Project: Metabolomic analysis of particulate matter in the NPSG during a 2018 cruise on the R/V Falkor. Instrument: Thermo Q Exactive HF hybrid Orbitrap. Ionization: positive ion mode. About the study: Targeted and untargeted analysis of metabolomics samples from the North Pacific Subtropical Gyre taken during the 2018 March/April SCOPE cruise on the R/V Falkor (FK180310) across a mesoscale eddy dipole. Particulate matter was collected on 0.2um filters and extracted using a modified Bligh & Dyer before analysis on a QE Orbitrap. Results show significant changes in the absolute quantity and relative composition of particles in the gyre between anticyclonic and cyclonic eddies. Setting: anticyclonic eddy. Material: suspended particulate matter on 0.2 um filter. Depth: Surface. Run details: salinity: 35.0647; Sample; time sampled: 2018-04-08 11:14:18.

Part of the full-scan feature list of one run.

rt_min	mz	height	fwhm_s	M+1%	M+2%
7.79	237.112	4.9e4	16	-	-
7.79	240.123	4.5e4	26	-	-
7.81	100.113	7.1e4	102	-	-
7.81	161.133	5.6e4	40	-	-
7.82	134.081	1.9e5	45	-	-
7.82	123.117	1.8e5	53	-	-
7.82	237.148	1.0e5	73	-	-
7.82	241.004	6.5e4	45	-	-
7.82	434.239	5.7e4	17	-	-
7.82	310.311	5.4e4	41	-	-
7.82	153.102	5.4e4	22	-	-
7.82	220.155	5.1e4	15	-	-
7.82	183.113	4.6e4	35	-	-
7.82	134.109	4.3e4	10	-	-
7.84	190.144	1.5e5	11	-	-
7.84	145.061	1.3e5	36	-	-
7.84	113.071	5.2e4	45	-	-
7.84	450.270	4.6e4	30	-	-
7.85	106.087	2.4e5	22	-	-
7.85	198.040	1.1e5	45	-	-
7.85	165.051	7.1e4	81	-	-
7.85	182.045	6.9e4	76	-	-
7.85	277.090	6.3e4	11	-	-
7.85	244.191	5.6e4	20	-	-
7.85	251.164	5.4e4	13	-	-
7.85	198.113	5.1e4	14	-	-
7.85	222.149	5.0e4	48	-	-
7.85	284.295	4.1e4	9	-	-
7.87	251.985	8.4e4	89	-	-
7.87	102.128	6.7e4	34	-	-
7.87	200.994	6.3e4	23	-	-
7.87	376.197	5.7e4	26	-	-
7.87	216.086	4.7e4	15	-	-
7.89	337.205	5.9e4	19	-	-
7.90	198.997	9.1e4	35	-	-
7.90	172.181	5.8e4	18	-	-
7.90	255.107	4.7e4	11	-	-
7.90	299.185	3.9e4	8	-	-
7.92	196.933	6.8e4	42	-	-
7.92	214.108	4.1e4	7	-	-
7.93	273.170	4.4e4	15	-	-
7.93	227.212	4.1e4	11	-	-
7.96	151.042	1.4e5	17	-	-
7.96	237.112	4.4e4	6	-	-
7.96	101.080	3.9e4	6	-	-
7.96	256.155	3.8e4	6	-	-
7.98	176.128	1.3e5	13	-	-
7.98	168.052	1.2e5	16	-	-
7.99	119.069	4.8e4	35	-	-
7.99	103.087	3.8e4	14	-	-
8.01	148.043	1.2e5	15	-	-
8.01	198.931	1.0e5	46	-	-
8.01	189.076	5.3e4	26	-	-
8.02	239.957	1.7e5	46	-	-
8.02	241.954	7.0e4	40	-	-
8.02	333.880	6.4e4	36	-	-
8.02	148.097	5.5e4	9	-	-
8.02	64.017	5.4e4	16	-	-
8.02	346.186	4.2e4	8	-	-
8.04	237.959	1.3e5	45	-	-
8.04	331.175	4.5e4	4	-	-
8.04	142.086	4.2e4	5	-	-
8.04	153.102	3.9e4	7	-	-
8.05	107.050	3.9e4	6	-	-
8.05	286.165	3.4e4	6	-	-
8.07	211.985	4.5e4	4	-	-
8.08	95.050	9.6e4	9	-	-
8.08	221.154	5.1e4	22	-	-
8.11	174.113	2.1e5	150	-	-
8.11	135.454	1.1e5	16	-	-
8.11	141.054	5.7e4	29	-	-
8.13	296.606	5.1e4	15	-	-
8.13	257.990	4.6e4	14	-	-
8.13	173.117	4.1e4	10	-	-
8.14	142.010	4.7e4	28	-	-
8.16	134.643	1.1e5	17	-	-
8.16	135.163	5.7e4	10	-	-
8.16	335.877	4.9e4	32	-	-
8.16	327.181	4.7e4	6	-	-
8.16	337.205	3.6e4	7	-	-
8.17	318.155	5.1e4	4	-	-
8.19	95.050	9.0e4	13	-	-
8.19	120.024	8.2e4	16	-	-
8.19	62.019	8.1e4	17	-	-
8.19	232.118	4.6e4	11	-	-
8.19	144.004	4.6e4	15	-	-
8.20	94.546	2.3e5	16	-	-
8.20	114.055	7.5e4	28	-	-
8.20	87.045	4.7e4	12	-	-
8.20	251.164	4.3e4	16	-	-
8.22	223.064	2.3e5	17	-	-
8.22	755.020	2.3e5	41	-	-
8.22	761.011	1.8e5	36	-	-
8.22	73.029	7.2e4	17	-	-
8.22	227.279	5.3e4	21	-	-
8.22	126.041	4.1e4	13	-	-
8.23	223.097	5.3e4	56	-	-
8.23	202.108	5.0e4	8	-	-
8.23	100.113	4.7e4	15	-	-
8.23	765.005	4.6e4	5	-	-
8.23	259.987	4.3e4	13	-	-
8.25	157.170	1.3e5	27	-	-
8.25	191.074	1.3e5	18	-	-
8.25	753.023	1.0e5	44	-	-
8.25	382.000	8.0e4	42	-	-
8.25	61.011	6.2e4	19	-	-
8.25	272.186	4.1e4	7	-	-
8.25	172.181	3.8e4	5	-	-
8.26	160.133	1.9e5	19	-	-
8.26	182.060	1.3e5	12	-	-
8.26	207.138	5.4e4	21	-	-
8.26	216.086	5.3e4	10	-	-
8.26	198.113	4.0e4	11	-	-
8.26	227.092	3.8e4	8	-	-
8.28	272.150	5.3e4	29	-	-
8.28	295.191	4.8e4	4	-	-
8.31	130.069	1.1e5	14	-	-
8.31	763.008	8.2e4	42	-	-
8.31	383.998	7.6e4	43	-	-
8.31	185.154	5.9e4	32	-	-
8.31	101.080	4.5e4	15	-	-
8.31	287.149	4.4e4	16	-	-
8.31	140.079	3.7e4	14	-	-
8.33	720.020	8.0e4	62	-	-
8.34	154.123	5.3e4	7	-	-
8.34	290.196	4.6e4	15	-	-
8.34	385.995	3.7e4	18	-	-
8.36	242.223	1.0e5	17	-	-
8.36	127.112	3.9e4	9	-	-
8.38	718.022	9.4e4	59	-	-
8.38	229.107	4.8e4	43	-	-
8.38	222.149	3.7e4	12	-	-
8.39	88.064	2.0e5	4	-	-
8.39	141.066	2.0e5	5	-	-
8.39	194.085	1.7e5	149	-	-
8.39	166.098	1.7e5	5	-	-
8.39	84.056	1.5e5	7	-	-
8.39	178.123	1.2e5	48	-	-
8.39	100.040	1.2e5	16	-	-
8.39	139.123	1.1e5	7	-	-
8.39	161.092	1.0e5	9	-	-
8.39	158.118	1.0e5	18	-	-
8.39	187.108	8.8e4	26	-	-
8.39	153.102	8.3e4	9	-	-
8.39	247.167	7.3e4	71	-	-
8.39	140.107	7.0e4	74	-	-
8.39	225.207	6.9e4	28	-	-
8.39	226.108	6.8e4	24	-	-
8.39	220.118	6.6e4	8	-	-
8.39	133.101	6.4e4	58	-	-
8.39	251.128	5.8e4	15	-	-
8.39	226.144	5.8e4	15	-	-
8.41	94.546	2.2e5	20	-	-
8.41	72.081	6.9e4	28	-	-
8.41	160.018	4.5e4	11	-	-
8.41	207.102	4.3e4	12	-	-
8.41	136.105	3.6e4	8	-	-
8.42	303.155	6.7e4	7	-	-
8.42	216.086	4.3e4	36	-	-
8.44	88.040	4.0e4	9	-	-
8.44	175.112	4.0e4	7	-	-
8.44	228.160	3.8e4	5	-	-
8.45	153.128	4.4e4	11	-	-
8.45	313.165	3.2e4	10	-	-
8.47	172.116	5.0e4	6	-	-
8.47	575.034	4.3e4	13	-	-
8.48	85.065	3.3e4	6	-	-
8.50	128.983	3.6e4	7	-	-
8.51	83.050	5.1e4	18	-	-
8.51	876.070	4.7e4	7	-	-
8.53	95.050	7.2e4	13	-	-
8.53	143.154	5.3e4	19	-	-
8.53	85.029	4.9e4	19	-	-
8.53	105.091	4.3e4	13	-	-
8.53	173.081	4.3e4	12	-	-
8.53	374.217	3.6e4	8	-	-
8.53	191.107	3.4e4	6	-	-
8.55	113.071	3.9e4	9	-	-
8.56	100.113	4.1e4	8	-	-
8.58	88.113	2.2e5	18	-	-
8.58	151.042	1.6e5	19	-	-
8.58	179.143	3.2e4	9	-	-
8.59	272.134	1.8e5	22	-	-
8.59	255.108	6.9e4	20	-	-
8.59	228.160	5.0e4	13	-	-
8.59	147.117	4.5e4	12	-	-
8.59	316.176	3.8e4	7	-	-
8.59	246.134	3.6e4	17	-	-
8.61	183.087	6.4e4	14	-	-
8.61	343.006	6.3e4	46	-	-
8.61	297.170	4.2e4	17	-	-
8.61	350.181	3.9e4	16	-	-
8.61	227.091	3.5e4	5	-	-
8.62	183.037	5.4e4	8	-	-
8.62	194.070	2.9e4	8	-	-
8.64	265.178	3.8e4	6	-	-
8.65	722.016	4.0e4	15	-	-
8.65	142.010	3.7e4	5	-	-
8.65	140.082	2.9e4	5	-	-
8.67	163.112	4.7e4	12	-	-
